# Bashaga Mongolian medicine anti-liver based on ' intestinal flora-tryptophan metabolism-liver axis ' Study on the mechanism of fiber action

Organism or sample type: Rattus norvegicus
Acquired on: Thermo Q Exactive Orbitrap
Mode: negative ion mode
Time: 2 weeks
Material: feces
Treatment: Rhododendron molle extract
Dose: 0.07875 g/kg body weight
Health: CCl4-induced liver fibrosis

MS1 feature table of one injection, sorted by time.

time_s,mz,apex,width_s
595,163.9125,3.3e4,17
595,130.9278,3.2e4,21
595,345.8936,3.0e4,24
595,359.8628,3.0e4,17
595,472.3508,2.9e4,15
597,447.3478,3.1e5,11
597,192.9280,1.4e5,79
597,313.2748,1.4e5,9
597,106.0398,1.3e5,17
597,489.2311,6.2e4,30
599,473.2883,5.0e5,6
599,427.2827,4.8e5,9
599,490.2785,3.6e5,9
599,434.3355,1.6e5,11
599,447.2749,1.5e5,6
599,495.2706,1.0e5,13
599,662.3644,7.9e4,9
599,666.3070,6.9e4,11
599,148.9378,4.3e4,28
599,588.4340,4.2e4,15
599,491.3737,3.8e4,19
599,519.2779,3.6e4,11
599,638.4715,3.5e4,26
601,365.2305,3.3e5,6
601,498.3437,2.7e5,15
601,427.2965,1.3e5,6
601,611.3677,8.4e4,11
601,471.3475,7.8e4,34
601,593.3690,6.6e4,11
601,441.2312,6.5e4,17
601,561.4156,5.6e4,11
601,415.2848,4.5e4,11
601,512.2992,4.1e4,9
603,297.1527,4.6e5,36
603,444.3117,4.5e5,11
603,471.3109,4.5e5,9
603,455.3166,4.4e5,9
603,372.2576,3.5e5,8
603,397.1685,2.8e5,13
603,523.3049,8.9e4,9
603,477.1952,6.6e4,11
603,673.5402,6.1e4,21
603,120.8955,5.9e4,11
603,467.3370,5.3e4,11
603,472.1827,3.8e4,13
603,509.3844,3.8e4,49
603,563.4315,3.8e4,21
603,157.9302,3.4e4,17
606,431.3162,1.4e5,11
606,342.8725,6.3e4,32
606,521.3826,5.7e4,36
606,490.3302,5.2e4,8
606,494.3257,4.4e4,9
606,425.2574,3.8e4,34
606,117.0180,2.8e4,15
608,399.1842,2.4e5,9
608,701.4314,1.9e5,9
608,535.2734,1.6e5,19
608,564.3385,1.2e5,9
608,497.3278,9.8e4,9
608,966.5741,9.2e4,23
608,537.3207,7.8e4,13
608,396.8910,6.3e4,41
608,517.3899,4.9e4,11
608,260.9161,4.4e4,56
608,619.4569,4.4e4,62
608,700.9062,3.1e4,26
608,429.2866,2.9e4,36
610,607.4575,3.3e5,34
610,374.2698,2.8e5,9
610,328.9036,7.5e4,32
610,629.4387,6.3e4,17
610,639.4835,5.5e4,21
610,189.8501,4.4e4,37
612,545.3918,5.1e5,8
612,396.1162,1.4e5,6
612,375.1477,1.2e5,9
612,520.3698,5.9e4,13
612,509.3296,4.0e4,36
612,707.3828,3.4e4,26
614,445.3198,3.8e5,8
614,356.2053,2.6e5,8
614,371.1529,2.5e5,11
614,447.3478,1.6e5,11
614,116.9238,1.5e5,19
614,409.3433,1.5e5,8
614,459.3479,1.4e5,13
614,507.2726,1.2e5,11
614,402.3222,9.7e4,13
614,407.2021,8.7e4,11
614,354.1501,8.5e4,8
614,329.1864,8.3e4,9
614,411.1456,8.0e4,15
614,509.2689,6.5e4,8
614,191.1069,5.9e4,21
614,519.3742,5.6e4,13
614,199.9109,4.6e4,45
614,226.9087,4.4e4,30
614,481.2576,4.2e4,21
616,385.1687,4.0e5,8
616,410.2732,4.0e5,8
616,353.2308,3.7e5,11
616,453.3947,2.7e5,43
616,184.9150,1.7e5,86
616,457.3320,1.7e5,11
616,440.2106,1.3e5,21
616,609.4716,1.3e5,11
616,370.2208,1.2e5,8
616,535.3092,8.6e4,23
616,967.5775,6.1e4,19
616,406.2571,5.3e4,6
616,408.2731,4.6e4,8
616,438.1946,4.6e4,13
616,487.2725,4.5e4,21
616,462.3305,4.5e4,24
616,467.3127,4.4e4,15
616,413.8810,3.7e4,56
618,623.4156,4.5e5,8
618,118.9256,4.1e5,15
618,453.1946,3.4e5,8
618,473.2909,1.8e5,8
618,316.7785,8.1e4,11
618,218.8521,6.9e4,34
618,541.3152,5.9e4,8
618,295.9224,5.3e4,26
621,461.3635,1.7e5,15
621,415.3216,1.1e5,9
621,497.2941,9.3e4,26
621,209.9183,8.3e4,28
621,612.3141,6.9e4,17
621,202.8567,5.7e4,15
621,547.3994,5.5e4,26
621,375.1845,4.2e4,15
621,128.0341,4.1e4,66
623,326.2698,5.2e5,9
623,509.2882,4.5e5,9
623,325.1324,2.2e5,11
623,412.1042,2.2e5,11
623,473.3629,2.1e5,11
623,463.2848,2.1e5,9
623,346.1005,1.8e5,9
623,495.0389,1.7e5,13
623,439.2472,1.6e5,32
623,356.1295,1.4e5,15
623,427.2152,1.3e5,19
623,540.2178,1.2e5,13
623,339.1267,1.1e5,21
623,214.8586,1.1e5,41
623,116.9306,1.1e5,23
623,573.2880,1.0e5,13
623,138.8889,7.9e4,36
623,584.4888,4.5e4,19
623,468.2853,4.2e4,19
623,220.8456,4.1e4,30
623,200.8507,3.4e4,28
623,211.9138,3.0e4,34
625,589.4471,4.8e5,69
625,397.1685,3.0e5,11
625,327.2903,2.7e5,13
625,427.1791,1.6e5,11
625,377.2700,1.5e5,11
625,115.9151,1.4e5,41
625,116.9315,1.4e5,47
625,337.2054,1.1e5,28
625,323.2589,1.1e5,15
625,484.1617,1.0e5,6
625,160.9344,8.4e4,26
625,527.3028,7.6e4,9
625,519.0723,6.3e4,15
625,395.1525,5.3e4,15
625,251.0922,4.4e4,13
627,217.8533,2.3e5,43
627,137.0232,1.7e5,141
627,431.3165,1.4e5,19
627,543.3764,9.8e4,9
627,475.3421,8.6e4,11
627,174.8862,8.3e4,43
627,552.3668,7.5e4,15
627,526.3853,7.5e4,9
627,338.7608,7.1e4,30
627,761.5204,6.7e4,30
627,377.1060,6.0e4,15
627,235.8435,4.8e4,21
627,229.9156,4.7e4,23
627,517.0754,4.6e4,11
627,467.2983,3.9e4,26
627,763.5356,3.9e4,26
629,663.3565,1.1e5,28
629,689.3708,6.9e4,36
629,306.8229,6.0e4,21
629,116.8928,5.4e4,41
629,257.8564,4.2e4,43
629,788.9739,4.2e4,34
629,248.9213,4.1e4,23
629,306.9191,4.1e4,58
629,207.1020,3.9e4,13
629,532.9253,3.7e4,24
631,578.3475,2.0e5,6
631,357.1736,1.9e5,13
631,267.9278,1.7e5,53
631,511.3094,1.4e5,24
631,425.1639,1.1e5,9
631,285.8413,5.6e4,17
631,254.8517,5.1e4,19
631,631.4888,4.7e4,13
631,236.9494,4.5e4,19
631,323.9092,4.4e4,28
631,543.3351,4.3e4,19
631,469.9129,4.0e4,32
633,417.3009,4.3e5,7
633,256.8460,4.1e5,47
633,447.3480,1.3e5,9
633,365.2304,1.3e5,13
633,157.0107,1.0e5,51
633,382.2207,1.0e5,9
633,257.8463,9.9e4,38
633,762.5308,7.2e4,43
633,212.9102,6.8e4,32
633,174.0010,6.6e4,36
633,519.2420,5.9e4,15
633,601.4791,5.5e4,41
633,384.1921,4.8e4,17
633,378.7532,4.7e4,19
633,418.9153,4.5e4,23
633,213.0146,4.0e4,24
633,226.9086,3.6e4,19
633,471.3277,3.5e4,34
636,456.2732,9.5e4,15
636,356.1603,9.5e4,36
636,497.2571,9.2e4,9
636,202.9055,8.7e4,45
636,129.0123,6.6e4,19
636,359.8629,5.6e4,17
636,477.3042,4.7e4,38
636,614.4989,4.7e4,17
638,352.2855,3.3e5,15
638,429.2946,2.2e5,6
638,454.3173,2.1e5,9
638,512.3122,4.8e4,28
638,452.2111,4.5e4,13
640,454.2264,3.6e5,9
640,453.3333,2.9e5,9
640,381.1736,2.4e5,34
640,383.1893,2.3e5,43
640,422.2889,1.1e5,6
640,438.1197,9.3e4,17
640,274.8852,8.6e4,21
640,443.3032,8.5e4,11
640,238.8353,8.1e4,26
640,407.3275,7.6e4,15
640,125.9276,6.6e4,30
640,115.8857,6.6e4,32
640,100.9245,5.5e4,13
640,293.2122,5.3e4,15
640,365.1407,3.0e4,11
640,405.2314,2.9e4,13
640,314.8789,2.9e4,13
642,355.3215,1.7e5,24
642,146.9205,1.6e5,30
642,221.0813,9.9e4,66
642,441.2679,8.9e4,9
642,321.0434,8.6e4,11
642,369.1735,8.3e4,24
642,439.2785,7.6e4,13
644,429.1947,3.0e5,6
644,284.8411,2.0e5,47
644,526.2255,1.2e5,9
644,511.2757,9.7e4,11
644,385.1681,4.6e4,13
644,286.8836,2.9e4,41
646,323.8130,6.6e4,19
646,376.8530,4.6e4,15
648,461.3634,3.3e5,13
648,489.2311,2.8e5,11
648,389.3058,2.7e5,9
648,470.3232,1.6e5,24
648,253.1443,1.1e5,75
648,351.1481,9.9e4,9
648,561.2881,6.6e4,13
648,505.2985,5.2e4,28
648,529.3511,5.1e4,13
651,386.2732,5.1e5,9
651,339.1479,4.0e5,9
651,492.2419,3.8e5,6
651,509.0547,1.7e5,6
651,555.2778,1.4e5,9
651,460.3040,1.1e5,6
651,495.2784,1.0e5,19
651,553.3193,8.1e4,9
651,461.3269,6.9e4,11
651,207.1018,3.1e4,17
651,363.9870,3.1e4,34
653,115.9150,2.3e5,32
653,539.3042,1.9e5,24
653,116.9313,1.5e5,39
653,495.3147,1.3e5,32
653,455.2288,9.8e4,9
653,115.9132,8.4e4,11
653,465.2672,7.8e4,13
653,193.0861,7.6e4,56
653,185.9679,7.3e4,30
653,346.9967,7.1e4,19
653,145.0496,6.2e4,22
653,541.3196,6.0e4,11
653,566.2757,6.0e4,21
653,238.9314,4.8e4,37
653,159.9381,3.1e4,36
655,455.3164,4.6e5,9
655,659.5569,1.8e5,13
655,431.1923,1.6e5,9
655,611.4279,1.1e5,17
655,427.1787,1.1e5,11
655,263.9850,9.7e4,15
655,279.0093,9.7e4,41
655,479.3582,9.2e4,9
655,627.4105,8.7e4,24
655,715.4620,8.5e4,17
655,587.4312,8.2e4,17
655,615.4951,8.1e4,9
655,457.3319,7.6e4,17
655,604.5069,7.4e4,15
655,102.9555,6.3e4,17
657,248.9601,4.9e5,15
657,398.1317,4.5e5,9
657,631.5260,4.1e5,15
657,316.9476,3.7e5,11
657,181.0708,3.3e5,30
657,521.2940,3.0e5,24
657,466.3074,2.8e5,111
657,592.4663,2.7e5,32
657,194.9050,2.6e5,47
657,781.3040,2.1e5,6
657,614.5353,2.1e5,9
657,329.0279,1.9e5,19
657,400.1287,1.9e5,6
657,452.9223,1.8e5,9
657,353.9541,1.8e5,19
657,469.2572,1.8e5,24
657,160.9345,1.8e5,19
657,231.9312,1.5e5,105
657,609.4725,1.5e5,9
657,285.9668,1.5e5,47
657,187.9410,1.5e5,26
657,467.3274,1.5e5,13
657,180.8391,1.4e5,19
657,383.3527,1.4e5,13
657,384.9350,1.4e5,11
657,237.0611,1.2e5,26
657,136.0252,1.2e5,19
657,760.5177,1.2e5,69
657,506.2906,1.1e5,19
657,507.3663,1.1e5,19
657,333.9379,1.0e5,69
657,671.4365,1.0e5,11
657,128.9273,9.7e4,17
657,727.6189,9.5e4,19
657,552.2957,9.4e4,17
657,216.9440,8.7e4,19
657,273.0382,4.4e4,17
657,265.0563,3.8e4,24
659,549.3641,4.5e5,6
659,195.9967,2.9e5,64
659,458.2943,2.8e5,6
659,115.9152,2.6e5,36
659,429.1947,2.3e5,11
659,176.8424,2.2e5,21
659,180.9722,2.1e5,17
659,301.0330,1.7e5,17
659,279.2328,1.6e5,9
659,602.2393,1.3e5,9
659,328.0519,1.3e5,13
659,115.8859,1.3e5,28
659,356.0466,1.1e5,22
659,209.0660,1.1e5,60
659,115.9535,1.0e5,54
659,137.0093,9.4e4,15
659,267.1437,9.3e4,19
659,303.0301,8.1e4,17
659,583.3832,7.8e4,9
659,465.3947,7.6e4,21
659,225.9080,4.6e4,21
659,146.9617,3.9e4,21
659,367.2457,3.9e4,13
661,473.3632,1.6e5,9
661,365.2363,1.5e5,17
661,547.0704,1.2e5,15
661,265.9505,1.1e5,73
661,576.3319,9.1e4,13
661,102.9365,8.0e4,13
661,116.9607,7.2e4,37
661,533.2918,7.0e4,15
661,331.9725,3.9e4,24
663,417.3373,5.0e5,21
663,412.2889,4.7e5,9
663,457.3170,1.7e5,26
663,512.2137,1.1e5,13
663,524.3593,1.1e5,11
663,197.9624,9.8e4,62
663,483.3042,2.9e4,21
666,299.2590,4.0e5,11
